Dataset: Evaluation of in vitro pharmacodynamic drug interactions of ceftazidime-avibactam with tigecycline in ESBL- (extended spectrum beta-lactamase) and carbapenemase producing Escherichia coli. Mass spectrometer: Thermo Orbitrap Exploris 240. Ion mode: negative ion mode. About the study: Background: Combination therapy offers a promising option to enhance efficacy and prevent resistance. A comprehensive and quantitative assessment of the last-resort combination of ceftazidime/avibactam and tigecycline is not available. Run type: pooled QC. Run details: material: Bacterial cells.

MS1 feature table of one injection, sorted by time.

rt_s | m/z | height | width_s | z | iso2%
46 | 337.2752 | 3.2e5 | 6 | - | -
46 | 417.2120 | 2.9e5 | 8 | - | -
46 | 329.2337 | 2.6e5 | 9 | - | -
47 | 397.2271 | 1.1e6 | 4 | - | -
47 | 339.2908 | 1.0e6 | 8 | - | -
47 | 353.3067 | 9.5e5 | 4 | 1 | -
47 | 63.8088 | 7.7e5 | 4 | - | -
47 | 567.5356 | 6.4e5 | 6 | - | -
47 | 199.1342 | 6.3e5 | 4 | - | -
47 | 403.2496 | 5.5e5 | 5 | - | -
47 | 666.4515 | 5.2e5 | 3 | - | -
47 | 275.2230 | 4.8e5 | 6 | - | -
47 | 197.1184 | 4.3e5 | 7 | - | -
47 | 137.0246 | 4.0e5 | 5 | - | -
47 | 287.1500 | 3.3e5 | 6 | - | -
47 | 240.0632 | 3.3e5 | 6 | - | -
47 | 327.2906 | 2.7e5 | 5 | - | -
47 | 301.1660 | 6.8e5 | 8 | - | -
47 | 233.0821 | 6.2e5 | 6 | - | -
47 | 355.3226 | 5.2e5 | 6 | - | -
47 | 321.1744 | 4.4e5 | 3 | - | -
47 | 441.2533 | 4.3e5 | 6 | - | -
47 | 206.1188 | 4.0e5 | 3 | - | -
47 | 743.4867 | 3.8e5 | 5 | - | -
47 | 722.4939 | 3.3e5 | 5 | - | -
47 | 163.0768 | 3.1e5 | 4 | - | -
47 | 359.2442 | 2.5e5 | 6 | - | -
47 | 209.0822 | 2.4e5 | 6 | - | -
48 | 116.9072 | 2.1e6 | 9 | - | -
48 | 323.1688 | 8.5e5 | 5 | - | -
48 | 509.4577 | 7.5e5 | 5 | - | -
48 | 169.0872 | 6.7e5 | 5 | - | -
48 | 652.4360 | 5.9e5 | 4 | - | -
48 | 309.1532 | 5.1e5 | 4 | - | -
48 | 345.2288 | 4.5e5 | 8 | - | -
48 | 283.1105 | 4.4e5 | 4 | - | -
48 | 283.1552 | 4.2e5 | 8 | - | -
48 | 91.0302 | 3.6e5 | 3 | - | -
48 | 347.2082 | 3.4e5 | 6 | - | -
48 | 788.5522 | 3.3e5 | 4 | - | -
